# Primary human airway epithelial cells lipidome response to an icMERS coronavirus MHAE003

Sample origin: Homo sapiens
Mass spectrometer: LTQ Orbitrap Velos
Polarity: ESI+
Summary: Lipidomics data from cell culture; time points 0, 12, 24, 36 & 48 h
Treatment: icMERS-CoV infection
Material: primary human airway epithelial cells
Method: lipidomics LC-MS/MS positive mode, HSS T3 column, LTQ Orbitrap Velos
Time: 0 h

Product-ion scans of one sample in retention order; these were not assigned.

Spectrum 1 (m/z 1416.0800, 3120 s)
706.8112:42 707.7766:96 708.7604:100 709.7515:48 710.7528:6 720.7780:4 721.7727:13 722.8038:15 723.8760:9 890.8778:5 891.8448:7 892.8575:4 1356.3705:6

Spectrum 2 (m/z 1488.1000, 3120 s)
706.7774:76 720.8171:12 730.7875:7 731.8077:7 756.8212:7 757.8159:8 782.1461:9 782.8352:100 796.9159:13 889.8459:5 965.9503:6 1429.4414:5

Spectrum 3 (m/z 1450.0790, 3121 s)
706.7814:88 720.7576:13 744.7644:100 745.7382:5 758.8873:13 889.8582:4 927.9268:7 1391.3387:5

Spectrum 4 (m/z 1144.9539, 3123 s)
281.8489:7 321.3811:41 426.5195:15 479.5540:10 669.5538:6 671.1790:4 695.9905:5 702.8169:5 706.8749:15 768.0414:5 776.9752:17 815.0835:12 851.9403:16 868.1576:5 879.1110:24 950.9170:8 961.2212:15 962.1954:19 994.2667:4 1004.4052:6 1021.0856:10 1026.8057:16 1033.3080:100 1049.0353:7 1058.2860:4 1064.9653:7 1085.2544:8 1101.3256:17 1105.2251:21 1120.7605:10 1127.4196:35 1128.2303:19 1130.2858:42

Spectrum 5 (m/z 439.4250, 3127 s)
115.1560:100 140.1584:6 200.2577:30 201.2216:5 410.7134:5

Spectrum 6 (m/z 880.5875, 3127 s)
250.3100:25 283.3506:25 308.9182:46 337.0659:30 539.6005:31 542.7313:48 544.6095:18 556.6631:27 557.6049:17 575.8628:15 580.5323:25 589.7688:19 601.7537:54 603.6445:62 611.8771:27 639.0410:24 640.7907:19 651.7958:17 669.7812:17 696.2998:20 718.1949:22 723.4598:23 726.9503:32 728.2349:15 736.9359:19 768.9657:93 787.6301:15 791.0304:19 816.0432:19 820.8470:74 822.9270:56 847.1117:15 852.5820:31 861.8885:25 862.9977:100 863.8477:39

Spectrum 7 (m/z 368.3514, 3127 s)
95.0856:5 97.1011:8 100.0756:100 102.0913:33 111.1168:4

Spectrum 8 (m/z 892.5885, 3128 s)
184.1661:15 354.3459:20 387.4554:19 486.5682:20 522.6689:18 532.7192:18 536.5876:17 583.8456:15 601.7113:18 603.9719:41 626.7062:20 630.7747:43 632.9315:43 647.6833:18 696.7439:37 706.9030:38 707.9041:97 708.7498:32 709.8651:31 722.5663:19 724.7920:38 731.7104:18 761.8716:31 779.9265:34 780.9479:48 816.7202:19 834.9534:45 838.9326:17 840.8381:43 849.2943:35 855.0474:14 857.3094:30 858.1984:51 874.4492:30 875.0740:100 875.9374:22

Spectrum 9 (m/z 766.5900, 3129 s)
95.0858:7 129.0546:11 146.9815:55 148.9743:5 171.8188:5 184.0732:100 220.9520:6 278.2441:7 377.2692:21 388.7086:7 399.1599:6 444.5233:5 462.7384:5 474.9139:6 477.3142:7 561.4850:20 583.4713:38 613.8239:5 690.3907:4 731.5891:5 739.4017:5

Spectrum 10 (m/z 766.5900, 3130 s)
346.4135:5 377.4192:20 390.4013:6 579.8276:9 580.8557:4 581.7910:9 583.7455:15 625.7512:20 668.7717:4 707.6774:100 708.7371:69 748.8854:25 749.7969:13

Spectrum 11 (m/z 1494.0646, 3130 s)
705.7903:4 706.8923:100 707.8269:59 708.6521:19 709.8289:16 720.9122:9 721.8739:9 722.9176:7 737.9757:4 761.8492:4 762.8251:12 783.0302:6 784.0172:4 784.9369:22 786.7877:87 787.8269:85 788.8710:66 790.0734:4 798.8234:7 800.8175:5 801.9862:5 802.9103:33 805.9674:5 830.9169:6 889.0376:5 890.0245:8 890.8517:8 971.1874:6 971.9548:8 1186.5529:12 1297.2440:4 1420.5558:5 1434.4519:12 1435.4854:15 1475.8153:7 1476.7605:5

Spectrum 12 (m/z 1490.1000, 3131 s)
706.7422:69 707.7469:69 708.7164:14 720.7516:11 721.7667:10 782.8369:75 783.8016:100 784.8134:24 796.8378:10 797.8237:15 890.8605:5 966.9299:6 1430.3990:6

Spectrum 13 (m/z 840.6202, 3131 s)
184.1250:35 279.2728:7 310.1709:7 585.7732:5 603.8762:6 653.9213:5 654.8491:11 655.8820:100 707.8501:21 708.9242:27 709.8036:58 727.8207:8 728.8666:11 765.2078:4 780.9062:5 782.9152:20 822.9811:31 823.8744:6

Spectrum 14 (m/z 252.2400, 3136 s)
113.1358:10 140.1825:76 153.1979:100

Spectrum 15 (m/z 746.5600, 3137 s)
184.1212:100 185.1318:22 186.1407:7 686.6873:9 687.6117:19 728.8801:4

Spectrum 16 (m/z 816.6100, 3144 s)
184.0637:100 629.7662:8 630.7650:11 631.7458:67 731.6838:9 798.8699:14

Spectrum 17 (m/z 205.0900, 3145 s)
144.1708:4 149.1747:100 164.1896:9 164.9664:5

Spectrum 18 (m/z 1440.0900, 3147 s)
706.7421:79 707.7314:90 708.7563:20 720.7673:11 721.7565:13 732.7452:79 733.7681:100 734.7503:22 746.7703:12 747.8049:16 889.9222:4 890.9587:6 915.9167:4 916.8896:7 1380.3655:7 1381.4535:5

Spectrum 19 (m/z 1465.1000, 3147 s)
706.7686:7 707.7758:10 708.7850:6 732.1166:5 732.7969:100 733.7629:36 746.8015:16 747.8025:5 756.7939:6 757.8301:12 758.8026:8 915.8689:7

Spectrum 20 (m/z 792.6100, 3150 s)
184.0730:100 185.0769:12 186.0773:4 232.0349:4 233.0680:6

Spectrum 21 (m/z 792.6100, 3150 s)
184.2367:25 403.3653:5 547.6829:4 552.5543:4 599.6243:4 603.8238:6 604.7477:10 605.7502:69 606.7533:27 607.7467:100 609.7206:13 647.6921:6 651.8200:11 707.8096:21 721.6786:6 732.9662:7 733.8038:26 734.9000:10 758.8376:6 774.8206:80 775.9108:6

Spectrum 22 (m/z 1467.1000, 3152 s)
732.8412:54 733.8403:100 734.8051:65 735.8168:9 746.8368:8 747.8503:15 748.8295:10 916.9456:6 917.9100:4

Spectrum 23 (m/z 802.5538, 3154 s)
184.1305:58 184.8255:6 460.4436:5 461.4037:6 462.4793:9 463.3874:7 603.7397:100 604.6483:6 617.7256:42 619.8240:6 661.8567:9 731.7358:7 744.7611:5 766.7285:7 784.1107:6 784.8707:62 785.9105:7

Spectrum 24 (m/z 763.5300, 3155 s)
101.8980:6 117.8729:5 139.9586:6 184.0732:100 185.0769:16 190.0695:6 510.7899:6 578.5211:42 604.5088:7 666.2776:6

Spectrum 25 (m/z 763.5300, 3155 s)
184.1222:15 577.7538:12 578.7028:100 704.8070:4 745.5753:6

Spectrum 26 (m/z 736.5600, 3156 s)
184.0731:100 185.0768:43 186.0775:46 187.0809:11

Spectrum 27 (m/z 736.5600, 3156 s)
184.1930:100 185.2095:59 186.1725:59 187.2177:14 595.6932:17 624.7830:5 693.7881:10

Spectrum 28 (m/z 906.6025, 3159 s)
275.2300:7 283.3362:6 294.2389:10 295.2959:8 324.2053:8 348.3137:9 429.1504:7 451.5332:7 504.5671:8 536.5453:7 539.4386:14 579.0417:9 583.7291:9 585.7927:6 602.8895:12 603.8619:17 607.5190:8 608.7212:7 629.6033:22 632.5997:6 646.7611:13 666.7181:8 728.8804:6 730.3207:10 732.7784:8 734.8938:9 762.2643:13 774.9447:7 847.5333:12 849.0846:8 863.0118:7 871.7450:16 874.0624:9 874.9653:7 888.8883:100 889.7303:25

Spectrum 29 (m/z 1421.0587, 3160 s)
688.6619:100 689.7344:50 702.7836:11 703.8217:6 714.7992:7 732.7428:86 733.8566:46 746.8644:14 747.8463:11 871.9340:5 915.9871:12 916.8701:4

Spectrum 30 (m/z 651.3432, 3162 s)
184.2322:7 322.1723:50 539.5847:5 591.6951:4 593.5794:10 594.5900:40 595.5253:38 632.9606:21 633.9167:37 634.5366:100

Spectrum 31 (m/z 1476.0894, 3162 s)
732.7689:90 733.7789:34 744.7338:100 745.7791:33 746.7772:15 747.7877:5 758.8105:12 759.7902:4 915.8730:5 927.8505:6 1417.4575:6 1418.4006:4

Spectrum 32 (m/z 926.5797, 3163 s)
599.7178:20 726.8354:4 732.8032:100 740.6969:58 741.7473:11 756.8372:4 909.0559:4

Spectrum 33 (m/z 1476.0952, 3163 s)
732.8007:100 744.0309:7 744.8135:94 746.7534:17 758.7759:16 915.9794:7 927.9016:7 1417.4637:5

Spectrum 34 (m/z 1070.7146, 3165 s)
566.7335:16 584.7410:100 585.4880:5 746.8229:35 908.8553:46 1052.8961:9

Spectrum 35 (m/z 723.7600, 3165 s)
184.1234:64 185.1809:12 309.3640:5 317.3695:5 345.4192:5 349.3094:7 362.3750:29 363.3843:18 371.4398:8 388.4434:6 494.5945:7 533.9141:6 537.8132:7 538.8010:13 582.7679:15 595.8598:4 621.7781:16 622.7291:7 624.9940:8 625.7277:7 637.7065:4 647.7095:6 648.4827:4 649.8138:14 663.8219:13 665.8445:17 667.7036:34 677.6865:7 678.6774:87 679.9240:5 681.5959:7 687.9209:9 705.1703:6 705.8551:100 706.8458:44 714.7084:6

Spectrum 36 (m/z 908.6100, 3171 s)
290.2805:7 308.1340:12 322.2845:8 348.3039:15 364.4267:24 414.0898:6 415.3337:7 485.2800:6 510.6650:7 524.5862:5 538.4329:9 584.7833:100 585.6813:6 586.7279:11 592.8245:10 601.7482:6 603.7820:61 611.5265:6 668.5968:8 673.3413:5 722.8254:73 732.7971:8 733.8235:10 738.8071:8 746.6967:12 767.5850:8 779.1619:5 795.9424:5 796.9387:15 813.9138:11 848.8984:11 849.9052:6 874.1243:10 890.2435:5 890.9282:61 891.8866:17

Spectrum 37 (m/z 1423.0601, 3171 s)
690.7552:100 691.7836:42 704.7983:10 705.8947:4 732.7837:60 733.8595:25 746.8539:13 747.9409:6 874.0050:5 915.9819:6 917.0166:5 1364.4718:5

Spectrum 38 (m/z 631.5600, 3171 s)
145.1891:21 171.1323:9 193.2436:10 211.1618:10 271.3297:36 539.8460:13 556.8373:15 557.8055:27 573.8105:11 574.9961:13 575.8118:29 595.8155:9 612.7757:16 613.8705:100 614.7429:9

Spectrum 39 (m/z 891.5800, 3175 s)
498.4750:5 538.1435:10 604.8560:5 606.7863:9 629.8063:21 630.7855:15 631.7963:100 632.6808:5 709.1355:7 733.0070:7 760.8705:5 779.9520:8 833.6119:6 854.8907:4 859.8999:12 873.7157:41 874.8156:9

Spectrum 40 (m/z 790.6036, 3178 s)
184.1685:7 603.7299:7 604.7355:13 605.7250:68 732.7883:100
